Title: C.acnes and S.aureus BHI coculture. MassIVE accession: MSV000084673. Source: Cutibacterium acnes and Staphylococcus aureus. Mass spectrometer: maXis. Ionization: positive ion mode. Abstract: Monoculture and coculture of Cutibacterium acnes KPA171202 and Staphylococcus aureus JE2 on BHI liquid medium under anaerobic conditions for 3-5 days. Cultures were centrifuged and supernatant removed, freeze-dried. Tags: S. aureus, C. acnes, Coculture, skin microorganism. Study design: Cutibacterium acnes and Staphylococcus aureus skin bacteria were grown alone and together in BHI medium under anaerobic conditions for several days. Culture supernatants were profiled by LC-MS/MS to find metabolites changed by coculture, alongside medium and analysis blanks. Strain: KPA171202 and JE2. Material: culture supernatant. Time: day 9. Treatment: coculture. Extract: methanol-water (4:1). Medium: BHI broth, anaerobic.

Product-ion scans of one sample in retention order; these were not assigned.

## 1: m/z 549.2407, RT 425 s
m/z             Intensität (%)
229.153         100
244.093         28
241.079         24
355.122         18
369.136         15
209.093         13
245.112         13
101.069         12
258.105         12
147.078         12

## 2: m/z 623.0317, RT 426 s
m/z             Intensität (%)
540.006         100
623.031         100
477.988         40
558.017         37
475.994         24
393.969         23
455.988         18
415.974         16
413.978         15
331.954         13

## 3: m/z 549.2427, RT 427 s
m/z             Intensität (%)
229.155         100
213.086         31
244.093         16
244.130         16
241.082         14
369.138         13
438.154         12
230.162         12
217.136         12
483.204         11

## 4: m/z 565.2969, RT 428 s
m/z             Intensität (%)
230.114         100
193.095         84
221.090         30
226.119         29
468.240         23
284.127         23
446.207         23
213.086         21
186.125         19
339.203         18

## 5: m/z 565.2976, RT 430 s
m/z             Intensität (%)
230.115         100
193.098         77
221.092         37
226.120         32
468.245         24
339.201         22
446.204         21
559.286         13
229.154         13
244.128         12

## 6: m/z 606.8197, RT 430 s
m/z             Intensität (%)
230.112         100
136.075         26
337.220         22
183.147         20
213.089         16
365.215         16
244.126         15
245.122         11
252.135         11
217.130         11

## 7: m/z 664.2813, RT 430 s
m/z             Intensität (%)
203.101         100
136.074         56
204.105         12
229.151         10
137.080         6
244.126         5
245.112         5
205.101         4
110.071         3
170.059         3

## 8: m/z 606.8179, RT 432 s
m/z             Intensität (%)
230.111         100
337.227         35
244.125         30
365.219         27
229.157         25
213.088         21
379.134         14
217.118         14
245.120         14
351.205         14

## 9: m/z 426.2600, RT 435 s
m/z             Intensität (%)
215.139         100
120.079         13
116.071         11
301.137         10
285.141         8
228.095         8
130.052         8
267.097         8
152.074         7
184.141         7

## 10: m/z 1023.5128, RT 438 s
m/z             Intensität (%)
1023.513        100
245.112         6
910.437         6
244.131         6
229.156         5
344.177         4
384.232         4
496.270         4
383.224         3
911.425         3

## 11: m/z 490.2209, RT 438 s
m/z             Intensität (%)
223.144         100
194.118         83
263.141         65
279.138         29
170.057         24
102.056         23
200.089         19
166.086         17
116.072         17
446.352         14

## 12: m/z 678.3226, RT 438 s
m/z             Intensität (%)
325.129         100
183.148         57
353.123         43
211.142         43
229.155         37
258.049         30
326.132         19
354.127         17
332.141         15
450.180         14

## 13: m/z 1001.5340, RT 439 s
m/z             Intensität (%)
383.230         100
229.155         43
384.230         25
286.176         18
627.354         14
472.253         10
245.122         8
136.077         7
217.135         6
155.081         5

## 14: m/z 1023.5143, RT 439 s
m/z             Intensität (%)
1023.515        100
229.153         12
245.120         11
244.129         7
540.182         7
911.438         6
383.226         6
583.318         5
217.134         5
384.232         5

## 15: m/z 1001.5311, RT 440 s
m/z             Intensität (%)
383.231         100
229.156         28
286.180         17
472.240         12
384.229         12
627.348         11
217.138         9
155.079         9
628.368         8
399.205         6

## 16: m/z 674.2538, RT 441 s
m/z             Intensität (%)
332.146         100
235.093         35
185.093         29
229.156         25
157.098         23
333.147         23
183.149         17
314.136         14
244.132         12
325.128         11

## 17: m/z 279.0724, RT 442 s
m/z             Intensität (%)
180.040         100
208.033         50
233.067         39
164.046         18
134.035         15
162.032         14
136.054         14
187.064         12
205.070         12
234.069         11

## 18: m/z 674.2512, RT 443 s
m/z             Intensität (%)
332.145         100
235.091         53
185.091         27
314.129         13
244.127         12
333.148         12
325.134         11
157.095         10
229.154         10
183.149         9

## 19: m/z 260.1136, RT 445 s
m/z             Intensität (%)
170.059         100
188.071         38
214.143         37
142.067         31
174.111         25
196.131         22
136.077         21
171.062         17
130.048         17
242.147         12

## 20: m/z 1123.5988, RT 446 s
m/z             Intensität (%)
539.285         100
344.182         77
652.372         76
295.165         59
392.217         56
583.322         55
472.236         50
540.286         37
511.289         35
780.429         35

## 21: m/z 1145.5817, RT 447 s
m/z             Intensität (%)
1145.588        100
344.184         6
229.152         6
245.126         6
227.105         5
652.378         5
244.132         4
295.165         4
326.202         4
583.319         4

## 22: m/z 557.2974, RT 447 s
m/z             Intensität (%)
263.137         100
360.188         50
295.168         20
244.127         19
296.174         14
197.128         9
227.068         9
264.137         9
170.116         9
211.107         7

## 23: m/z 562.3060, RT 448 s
m/z             Intensität (%)
227.102         100
245.129         85
344.184         73
295.165         71
199.108         67
229.117         46
358.210         44
486.270         43
392.219         42
229.155         39

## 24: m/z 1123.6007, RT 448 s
m/z             Intensität (%)
539.284         100
652.370         95
344.181         70
392.216         49
295.165         48
583.325         47
472.240         42
540.288         39
511.290         38
780.431         31

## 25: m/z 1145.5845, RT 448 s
m/z             Intensität (%)
1145.582        100
798.324         4
229.153         3
244.130         3
455.267         3
227.106         3
344.185         3
539.304         3
332.145         3
781.420         3

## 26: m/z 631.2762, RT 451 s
m/z             Intensität (%)
229.098         100
184.076         24
241.080         13
258.110         12
229.152         12
214.108         11
230.097         11
102.056         11
147.081         11
243.133         9

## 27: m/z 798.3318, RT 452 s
m/z             Intensität (%)
798.324         100
459.185         43
574.208         17
230.113         15
229.148         13
437.194         12
244.131         12
301.222         9
245.115         8
344.185         8

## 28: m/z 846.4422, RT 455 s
m/z             Intensität (%)
119.084         100
415.210         96
437.192         75
135.079         50
281.137         39
416.213         23
120.088         9
147.064         8
282.141         7
136.082         5

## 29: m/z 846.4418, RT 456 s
m/z             Intensität (%)
119.085         100
415.213         87
437.196         53
135.080         48
281.139         42
416.215         19
120.088         15
147.066         13
244.128         8
136.084         6

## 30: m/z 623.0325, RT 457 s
m/z             Intensität (%)
623.031         100
540.005         92
477.988         36
558.016         33
393.970         21
475.993         19
455.988         17
331.953         15
415.972         15
413.974         12

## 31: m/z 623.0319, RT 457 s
m/z             Intensität (%)
540.007         100
623.032         100
477.990         39
558.018         35
393.971         26
475.994         24
455.988         20
415.973         15
413.976         15
541.009         13

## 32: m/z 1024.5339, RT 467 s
m/z             Intensität (%)
539.287         100
295.165         79
392.217         61
245.112         54
652.371         48
540.289         36
511.289         30
583.323         30
373.170         24
653.373         23

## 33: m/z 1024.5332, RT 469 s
m/z             Intensität (%)
539.284         100
295.166         79
392.220         72
652.370         62
245.113         59
583.325         54
511.292         39
540.289         32
393.221         26
355.160         22

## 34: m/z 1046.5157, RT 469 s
m/z             Intensität (%)
1046.517        100
245.112         9
229.156         8
226.119         4
583.318         4
653.362         4
441.230         4
344.168         4
332.164         3
740.323         3

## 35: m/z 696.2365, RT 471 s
m/z             Intensität (%)
696.227         100
622.033         39
203.101         33
229.153         26
244.132         20
567.186         19
328.155         15
324.153         15
183.149         12
251.086         11

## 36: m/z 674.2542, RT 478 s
m/z             Intensität (%)
332.145         100
185.093         27
157.096         22
235.091         21
244.131         17
229.153         14
227.107         13
217.134         12
333.149         12
230.118         11

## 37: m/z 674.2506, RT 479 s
m/z             Intensität (%)
332.148         100
235.090         29
185.094         22
244.132         22
215.141         14
343.116         13
229.153         13
315.122         13
333.143         11
203.104         11

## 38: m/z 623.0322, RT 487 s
m/z             Intensität (%)
623.029         100
540.003         99
477.987         40
558.013         38
393.968         24
475.991         23
455.986         18
413.977         15
415.971         14
331.955         12

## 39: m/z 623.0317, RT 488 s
m/z             Intensität (%)
540.005         100
623.031         94
477.990         44
558.017         32
393.971         23
475.992         21
455.988         18
413.975         18
415.973         15
331.953         13

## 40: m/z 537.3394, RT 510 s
m/z             Intensität (%)
537.338         100
282.276         24
120.079         16
245.112         7
178.082         6
289.160         6
246.178         6
230.107         5
535.208         5
345.156         5

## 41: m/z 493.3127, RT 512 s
m/z             Intensität (%)
493.314         100
333.179         13
174.092         8
434.204         6
277.122         6
215.137         5
163.146         5
214.060         5
279.137         5
329.137         5

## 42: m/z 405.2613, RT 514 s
m/z             Intensität (%)
405.260         100
225.043         37
299.056         15
224.064         10
223.059         10
136.072         8
172.081         8
171.015         7
208.034         7
211.081         6

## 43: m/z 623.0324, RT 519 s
m/z             Intensität (%)
540.005         100
623.031         97
558.017         38
477.988         37
393.971         24
475.993         23
455.988         19
415.970         16
413.976         16
331.953         13

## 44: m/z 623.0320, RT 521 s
m/z             Intensität (%)
540.006         100
623.034         99
477.990         43
558.018         32
475.993         24
393.973         21
455.989         21
413.976         16
331.954         13
415.973         13

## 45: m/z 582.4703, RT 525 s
m/z             Intensität (%)
368.350         100
311.293         30
369.355         17
123.116         10
394.360         7
207.050         6
558.025         5
136.076         5
313.305         5
102.095         4

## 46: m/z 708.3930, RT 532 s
m/z             Intensität (%)
244.130         100
245.129         21
366.212         19
147.076         18
269.149         11
215.139         10
706.349         10
328.138         9
131.047         9
282.097         8

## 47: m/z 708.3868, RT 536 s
m/z             Intensität (%)
244.129         100
227.103         18
147.075         17
229.157         13
245.122         13
366.206         10
319.231         7
706.454         7
230.139         6
395.325         6

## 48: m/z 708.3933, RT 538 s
m/z             Intensität (%)
244.131         100
245.131         18
147.079         15
366.202         14
269.149         10
340.162         10
338.206         7
169.131         7
319.137         7
441.251         6

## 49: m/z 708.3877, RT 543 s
m/z             Intensität (%)
244.130         100
366.205         23
147.075         17
241.153         15
269.152         14
169.138         11
226.047         9
417.165         9
314.141         8
705.355         7

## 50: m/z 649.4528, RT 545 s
m/z             Intensität (%)
649.451         100
244.126         21
174.974         17
192.983         15
647.541         14
231.095         13
158.975         12
329.102         11
229.151         8
310.126         8

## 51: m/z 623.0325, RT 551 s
m/z             Intensität (%)
540.006         100
623.031         89
477.988         39
558.015         31
393.970         23
475.994         22
455.988         18
413.975         14
415.972         12
541.007         12

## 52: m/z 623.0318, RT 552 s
m/z             Intensität (%)
540.004         100
623.030         98
477.986         35
558.015         31
475.990         21
393.970         21
455.985         20
413.976         13
415.970         13
331.951         11

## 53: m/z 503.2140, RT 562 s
m/z             Intensität (%)
229.097         100
184.075         49
183.093         28
188.076         12
230.101         9
257.092         9
461.273         6
486.323         6
211.089         6
146.058         5

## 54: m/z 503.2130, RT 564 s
m/z             Intensität (%)
229.097         100
184.075         46
183.095         17
230.101         14
188.071         11
141.105         8
199.106         8
257.093         5
444.351         4
194.062         4

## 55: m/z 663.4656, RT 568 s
m/z             Intensität (%)
663.465         100
119.086         38
263.127         18
132.103         12
130.085         8
133.064         5
135.081         5
532.274         4
411.170         4
134.067         4

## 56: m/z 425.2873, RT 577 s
m/z             Intensität (%)
425.287         100
324.328         26
362.158         7
169.097         7
315.122         7
196.137         6
282.283         6
194.056         6
163.114         5
313.269         5

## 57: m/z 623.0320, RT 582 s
m/z             Intensität (%)
623.032         100
540.007         99
477.990         39
558.017         38
475.994         21
393.971         21
455.987         21
415.972         15
413.978         14
331.955         14

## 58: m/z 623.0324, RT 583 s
m/z             Intensität (%)
623.030         100
540.004         96
477.989         39
558.015         35
475.993         22
393.971         20
455.987         18
413.976         16
541.008         14
415.972         12

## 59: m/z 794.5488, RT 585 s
m/z             Intensität (%)
551.327         100
607.392         93
495.268         75
663.452         56
608.390         49
552.331         46
664.458         30
496.268         26
132.102         23
439.203         12

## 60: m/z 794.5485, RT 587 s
m/z             Intensität (%)
551.328         100
607.390         99
495.266         76
663.453         62
608.394         44
552.330         33
132.102         26
496.269         26
664.455         25
439.201         11

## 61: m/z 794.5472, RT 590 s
m/z             Intensität (%)
551.326         100
607.389         76
495.265         68
663.453         61
608.390         36
552.330         32
496.270         26
664.458         24
132.101         21
439.200         14

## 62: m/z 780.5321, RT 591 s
m/z             Intensität (%)
551.327         100
607.389         84
495.264         76
663.452         53
608.394         48
552.331         43
664.455         32
496.268         28
118.084         18
439.203         16

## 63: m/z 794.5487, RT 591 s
m/z             Intensität (%)
551.329         100
607.390         93
495.266         80
663.455         50
608.395         35
552.332         35
664.455         28
132.102         24
496.270         23
439.203         13

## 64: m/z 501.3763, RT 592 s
m/z             Intensität (%)
501.375         100
229.096         20
184.074         12
183.091         5
230.101         3
130.067         3
461.273         2
257.093         2
185.080         2
462.274         2

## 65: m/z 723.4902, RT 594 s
m/z             Intensität (%)
685.433         100
495.265         64
551.328         53
607.389         38
552.332         26
686.440         23
496.268         23
663.452         18
608.394         15
439.206         10

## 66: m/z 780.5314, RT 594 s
m/z             Intensität (%)
607.393         100
551.329         93
663.454         62
495.264         60
608.398         38
552.332         31
496.269         26
664.457         25
118.086         21
553.339         10

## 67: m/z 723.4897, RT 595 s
m/z             Intensität (%)
685.435         100
495.265         61
551.327         60
607.391         43
686.438         29
663.450         22
552.330         17
608.391         16
496.267         15
439.203         10

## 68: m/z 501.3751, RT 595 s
m/z             Intensität (%)
501.375         100
229.097         33
184.076         16
183.088         5
230.094         4
461.295         2
461.274         2
244.141         2
296.108         2
185.076         2

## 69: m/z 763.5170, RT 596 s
m/z             Intensität (%)
101.071         100
102.089         19
495.262         14
551.330         10
102.072         9
607.404         7
102.125         7
229.155         7
663.452         6
293.109         5

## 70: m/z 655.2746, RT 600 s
m/z             Intensität (%)
655.277         100
244.128         6
282.279         5
325.115         3
329.146         3
299.310         3
133.974         3
610.278         3
652.358         2
120.078         2

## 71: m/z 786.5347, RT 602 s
m/z             Intensität (%)
124.086         100
125.078         31
551.324         21
495.268         20
607.389         16
663.450         8
552.327         7
496.263         7
553.333         6
664.466         5

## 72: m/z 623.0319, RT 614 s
m/z             Intensität (%)
540.006         100
623.034         97
477.991         42
558.018         33
475.995         23
393.971         23
455.988         21
415.972         16
413.978         15
331.951         13

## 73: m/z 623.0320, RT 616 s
m/z             Intensität (%)
623.033         100
540.008         99
477.990         40
558.016         31
393.971         24
475.994         21
455.987         21
415.974         15
413.977         12
541.012         11

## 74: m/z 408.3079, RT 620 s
m/z             Intensität (%)
250.177         100
178.120         29
266.174         27
122.059         12
206.152         12
164.103         11
150.086         8
179.121         7
136.076         6
347.130         6

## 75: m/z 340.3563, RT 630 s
m/z             Intensität (%)
340.356         100
338.285         13
237.107         5
158.155         4
149.134         4
296.147         3
298.307         3
296.183         3
338.342         3
294.169         3

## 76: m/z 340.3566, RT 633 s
m/z             Intensität (%)
340.357         100
338.285         75
134.097         34
102.092         9
294.176         8
267.195         7
158.152         5
135.117         5
116.105         4
283.116         4

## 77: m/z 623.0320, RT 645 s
m/z             Intensität (%)
623.031         100
540.005         87
477.989         36
558.016         28
475.993         23
393.969         22
455.989         20
415.973         14
413.977         13
351.958         11

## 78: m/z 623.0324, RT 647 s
m/z             Intensität (%)
540.006         100
623.031         92
477.988         35
558.015         31
475.993         22
393.969         20
455.988         17
413.975         16
415.971         15
541.009         10

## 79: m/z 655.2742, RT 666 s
m/z             Intensität (%)
655.276         100
282.282         11
244.128         9
329.082         6
299.310         5
596.231         5
653.307         5
327.096         5
412.158         5
132.100         5

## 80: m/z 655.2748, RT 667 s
m/z             Intensität (%)
655.281         100
282.274         6
120.083         5
297.272         5
610.292         4
611.243         4
566.267         4
215.138         4
157.031         4
244.129         4

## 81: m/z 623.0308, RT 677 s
m/z             Intensität (%)
623.034         100
540.006         89
477.990         43
558.013         27
393.971         26
455.989         25
475.991         24
413.979         20
541.014         18
331.953         16

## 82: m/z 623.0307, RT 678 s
m/z             Intensität (%)
540.003         100
623.030         89
477.989         36
558.019         33
475.989         25
413.973         20
393.971         18
289.942         16
455.989         16
331.953         12

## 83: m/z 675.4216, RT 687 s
m/z             Intensität (%)
675.424         100
673.315         11
176.057         9
673.500         9
425.252         8
381.118         7
124.083         6
227.115         6
326.208         6
342.191         6

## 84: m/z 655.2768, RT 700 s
m/z             Intensität (%)
655.273         100
541.279         8
329.077         6
246.063         6
193.032         6
274.128         6
381.164         5
309.332         5
282.157         5
607.256         5

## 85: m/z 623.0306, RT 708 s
m/z             Intensität (%)
623.032         100
540.006         87
558.016         37
477.992         34
413.976         31
393.968         30
455.987         23
351.959         17
541.007         16
476.001         15

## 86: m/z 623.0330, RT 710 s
m/z             Intensität (%)
540.006         100
623.033         79
558.019         30
477.983         25
393.972         22
475.988         12
455.992         12
415.975         12
351.961         12
289.938         11

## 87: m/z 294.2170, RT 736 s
m/z             Intensität (%)
249.158         100
221.164         35
247.144         31
125.070         30
294.213         24
250.164         23
191.118         21
193.134         17
222.165         15
248.146         13

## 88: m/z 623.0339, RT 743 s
m/z             Intensität (%)
540.007         100
623.028         55
477.987         52
558.023         42
413.971         23
455.993         22
476.000         21
285.960         18
457.989         16
331.963         13

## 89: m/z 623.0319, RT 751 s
m/z             Intensität (%)
623.028         100
540.004         85
477.986         34
558.010         29
175.032         26
475.991         25
415.969         18
331.958         16
541.000         15
393.962         13

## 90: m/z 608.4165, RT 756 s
m/z             Intensität (%)
608.422         100
239.096         20
355.068         15
285.016         12
299.064         11
303.019         7
344.972         7
270.098         6
424.177         6
215.091         5

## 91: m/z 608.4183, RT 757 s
m/z             Intensität (%)
608.421         100
355.064         13
239.097         13
418.998         8
299.061         7
221.086         6
285.011         5
167.055         5
206.110         5
356.071         4

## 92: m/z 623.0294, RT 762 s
m/z             Intensität (%)
623.035         100
540.011         77
477.991         23
415.975         19
322.096         16
558.019         15
351.960         14
311.949         13
621.411         12
229.098         12

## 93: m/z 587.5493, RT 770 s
m/z             Intensität (%)
587.548         100
175.033         16
270.124         7
585.214         7
226.007         6
218.141         6
233.008         5
209.079         5
325.013         5
251.986         5

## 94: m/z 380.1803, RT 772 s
m/z             Intensität (%)
237.121         100
336.187         39
336.223         36
234.112         30
112.074         20
291.173         19
225.160         18
175.035         17
265.116         16
263.137         15

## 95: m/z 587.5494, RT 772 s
m/z             Intensität (%)
587.545         100
175.031         11
197.082         5
209.078         4
282.269         4
585.540         4
424.170         4
300.122         4
585.365         4
159.997         4

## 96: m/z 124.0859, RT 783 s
m/z             Intensität (%)
124.086         100
107.060         11

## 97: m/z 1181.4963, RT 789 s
m/z             Intensität (%)
727.214         100
1181.485        31
629.246         30
728.221         27
630.244         13
356.221         10
729.230         10
243.130         10
1083.510        9
229.152         9

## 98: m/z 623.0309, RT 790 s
m/z             Intensität (%)
540.006         100
623.031         95
477.989         44
558.016         32
393.970         24
475.993         24
455.985         20
413.978         15
415.974         14
541.008         13

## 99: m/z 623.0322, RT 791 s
m/z             Intensität (%)
540.006         100
623.034         98
477.989         40
558.018         32
475.993         24
393.971         22
455.986         20
413.975         15
415.973         15
541.009         14

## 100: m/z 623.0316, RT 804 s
m/z             Intensität (%)
540.005         100
623.032         97
477.988         39
558.015         34
475.993         25
393.970         24
455.987         18
415.972         14
413.975         14
331.954         11

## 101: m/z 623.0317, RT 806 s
m/z             Intensität (%)
540.007         100
623.032         92
477.990         37
558.017         31
475.993         23
455.988         19
393.971         17
413.976         15
415.974         14
541.007         12

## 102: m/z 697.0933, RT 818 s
m/z             Intensität (%)
622.029         100
623.032         19
540.013         10
187.108         4
609.149         4
624.022         3
541.000         3
102.055         3
410.148         3
197.131         3

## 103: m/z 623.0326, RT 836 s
m/z             Intensität (%)
540.006         100
623.031         97
477.989         39
558.017         33
475.994         23
393.970         23
455.987         19
413.976         15
415.972         14
541.008         13
